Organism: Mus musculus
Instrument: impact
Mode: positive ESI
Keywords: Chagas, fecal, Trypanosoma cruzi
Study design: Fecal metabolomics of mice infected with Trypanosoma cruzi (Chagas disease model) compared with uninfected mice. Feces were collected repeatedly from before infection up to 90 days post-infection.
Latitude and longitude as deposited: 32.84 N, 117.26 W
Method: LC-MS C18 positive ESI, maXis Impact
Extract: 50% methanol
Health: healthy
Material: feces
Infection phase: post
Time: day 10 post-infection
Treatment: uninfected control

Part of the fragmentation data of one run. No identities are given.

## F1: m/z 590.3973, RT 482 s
<pre>
* 117.0941(16)
* 131.0743(21)
* 175.1365(12)
* 389.2529(10)
* 447.2885(8)
* 461.2748(8)
* 532.6858(11)
* 554.3738(100)
* 554.8745(65)
* 555.3806(29)
</pre>

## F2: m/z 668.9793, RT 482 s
<pre>
* 99.0839(32)
* 103.0437(32)
* 117.0945(52)
* 131.0746(35)
* 175.1351(71)
* 634.4085(50)
* 634.9138(29)
* 665.4937(34)
* 666.5020(36)
* 667.4210(100)
</pre>

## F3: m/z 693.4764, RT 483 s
<pre>
* 117.0947(31)
* 131.0736(64)
* 175.1339(15)
* 389.2532(13)
* 656.4268(37)
* 656.9216(16)
* 657.4265(19)
* 689.9321(26)
* 690.4315(100)
* 691.4505(67)
</pre>

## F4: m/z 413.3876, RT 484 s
<pre>
* 149.0999(100)
* 150.1039(13)
* 151.0781(14)
* 175.1148(8)
* 189.1307(45)
* 190.1325(4)
* 203.1474(4)
* 205.1267(4)
</pre>

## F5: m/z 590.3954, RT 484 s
<pre>
* 81.0759(11)
* 117.0965(16)
* 131.0733(34)
* 411.3658(16)
* 447.2881(12)
* 554.3745(100)
* 554.8737(69)
* 555.3724(24)
* 587.3887(11)
* 588.3951(12)
</pre>

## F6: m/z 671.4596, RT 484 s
<pre>
* 87.0488(23)
* 89.0651(22)
* 117.0946(46)
* 131.0748(100)
* 175.1352(49)
* 233.1799(31)
* 634.4147(70)
* 634.9130(29)
* 667.9077(27)
* 668.4271(22)
</pre>

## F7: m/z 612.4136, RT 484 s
<pre>
* 117.0586(49)
* 117.0953(83)
* 133.1036(38)
* 157.1250(45)
* 175.1380(100)
* 233.1772(40)
* 279.2330(59)
* 563.3498(38)
* 583.3965(65)
* 584.3984(57)
</pre>

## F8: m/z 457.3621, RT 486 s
<pre>
* 123.1200(19)
* 165.0958(100)
* 166.0995(22)
</pre>

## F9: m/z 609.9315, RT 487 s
<pre>
* 117.0602(34)
* 117.0956(100)
* 175.1352(54)
* 389.2154(50)
* 447.2585(62)
* 505.2994(43)
* 583.3906(95)
* 583.8976(75)
* 584.3975(39)
* 606.4167(46)
</pre>

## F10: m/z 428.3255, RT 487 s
<pre>
* 103.0587(4)
* 120.0851(100)
* 121.0864(6)
* 149.0992(14)
* 165.0942(11)
* 166.0905(40)
</pre>

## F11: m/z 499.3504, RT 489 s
<pre>
* 481.3290(23)
* 496.3402(13)
* 497.3219(56)
* 497.3600(100)
</pre>

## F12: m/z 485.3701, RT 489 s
<pre>
* 321.2793(18)
* 482.2642(7)
* 482.3682(11)
* 483.3792(100)
</pre>

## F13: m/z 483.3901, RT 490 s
<pre>
* 321.2788(8)
* 399.3270(10)
* 480.3178(8)
* 481.2589(32)
* 481.3659(100)
</pre>

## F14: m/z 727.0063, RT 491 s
<pre>
* 103.0432(20)
* 115.0804(23)
* 117.0947(69)
* 157.1250(19)
* 175.1370(38)
* 186.1278(18)
* 233.1783(29)
* 389.2527(18)
* 723.4852(100)
* 723.9828(35)
</pre>

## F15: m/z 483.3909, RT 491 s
<pre>
* 165.0917(6)
* 187.0410(7)
* 321.2770(6)
* 399.3231(9)
* 453.3782(6)
* 465.3701(5)
* 466.3811(5)
* 480.3226(6)
* 481.2589(29)
* 481.3672(100)
</pre>

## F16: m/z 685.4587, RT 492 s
<pre>
* 103.0433(47)
* 117.0944(96)
* 157.1064(38)
* 175.1358(100)
* 233.1770(39)
* 389.2506(47)
* 419.2271(50)
* 477.2652(39)
* 535.3062(37)
* 651.3890(42)
</pre>

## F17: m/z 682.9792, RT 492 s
<pre>
* 117.0948(100)
* 157.1247(54)
* 175.1358(82)
* 186.1281(32)
* 233.1762(42)
* 389.2524(40)
* 419.2250(38)
* 535.3115(31)
* 651.3931(30)
* 679.4545(31)
</pre>

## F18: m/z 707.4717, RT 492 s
<pre>
* 103.0434(44)
* 117.0952(100)
* 175.1352(69)
* 186.1265(33)
* 233.1770(50)
* 347.1709(37)
* 389.2501(39)
* 521.2924(36)
* 637.3746(51)
* 695.4221(37)
</pre>

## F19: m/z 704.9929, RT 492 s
<pre>
* 117.0950(92)
* 175.1370(78)
* 233.1794(37)
* 389.2511(37)
* 405.2088(30)
* 579.3366(30)
* 637.3786(30)
* 695.4168(39)
* 701.4675(100)
* 701.9658(57)
</pre>

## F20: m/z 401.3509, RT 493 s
<pre>
* 97.0690(58)
* 109.0689(100)
* 109.1053(12)
* 123.0844(14)
* 135.1205(12)
* 147.1203(10)
* 299.2393(19)
* 365.3199(10)
* 383.3317(25)
* 384.3359(9)
</pre>

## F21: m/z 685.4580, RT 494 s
<pre>
* 103.0437(37)
* 117.0959(91)
* 175.1362(100)
* 186.1283(50)
* 361.1827(42)
* 389.2526(42)
* 419.2237(40)
* 477.2644(36)
* 593.3466(43)
* 651.3923(62)
</pre>

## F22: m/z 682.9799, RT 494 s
<pre>
* 103.0436(71)
* 117.0952(88)
* 175.1360(100)
* 233.1776(57)
* 331.2116(45)
* 361.1831(56)
* 419.2252(58)
* 651.3893(54)
* 679.4629(94)
* 679.9606(48)
</pre>

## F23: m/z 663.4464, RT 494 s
<pre>
* 99.0853(42)
* 103.0444(67)
* 117.0953(95)
* 157.1071(42)
* 175.1355(100)
* 313.1979(41)
* 491.2849(43)
* 549.3220(48)
* 607.3688(56)
* 661.4623(57)
</pre>

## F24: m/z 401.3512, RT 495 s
<pre>
* 81.0749(8)
* 95.0909(10)
* 97.0694(65)
* 109.0691(100)
* 121.1054(8)
* 123.0844(19)
* 159.1205(10)
* 177.1301(10)
* 299.2391(10)
* 383.3329(23)
</pre>

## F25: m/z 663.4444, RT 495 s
<pre>
* 99.0855(38)
* 103.0431(66)
* 117.0950(100)
* 175.1382(67)
* 389.2498(53)
* 433.2421(54)
* 491.2854(57)
* 549.3272(58)
* 607.3730(38)
* 661.4630(39)
</pre>

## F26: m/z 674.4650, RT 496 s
<pre>
* 117.0953(100)
* 157.1272(45)
* 175.1359(71)
* 233.1781(58)
* 521.3332(27)
* 637.4166(29)
* 670.9263(56)
* 671.4127(50)
* 671.4498(38)
* 671.9172(47)
</pre>

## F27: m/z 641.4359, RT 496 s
<pre>
* 81.0371(34)
* 87.0501(37)
* 117.0956(100)
* 175.1371(74)
* 313.1975(40)
* 389.2523(41)
* 505.2975(42)
* 581.7222(34)
* 612.4205(45)
* 612.9211(48)
</pre>

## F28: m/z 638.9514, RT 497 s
<pre>
* 87.0496(72)
* 99.0855(46)
* 117.0957(88)
* 157.1268(59)
* 175.1367(100)
* 186.1290(49)
* 233.1788(78)
* 389.2179(58)
* 447.2554(63)
* 612.4216(80)
</pre>

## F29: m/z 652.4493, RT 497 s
<pre>
* 103.0436(38)
* 117.0951(100)
* 175.1361(52)
* 233.1778(28)
* 313.2022(24)
* 433.2371(32)
* 491.2795(35)
* 607.3647(36)
* 649.4412(31)
* 650.4109(50)
</pre>

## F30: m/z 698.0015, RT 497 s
<pre>
* 103.0442(43)
* 115.0784(38)
* 117.0953(100)
* 131.0741(84)
* 157.1065(30)
* 157.1271(28)
* 175.1373(42)
* 507.3159(29)
* 663.4315(65)
* 696.4285(64)
</pre>
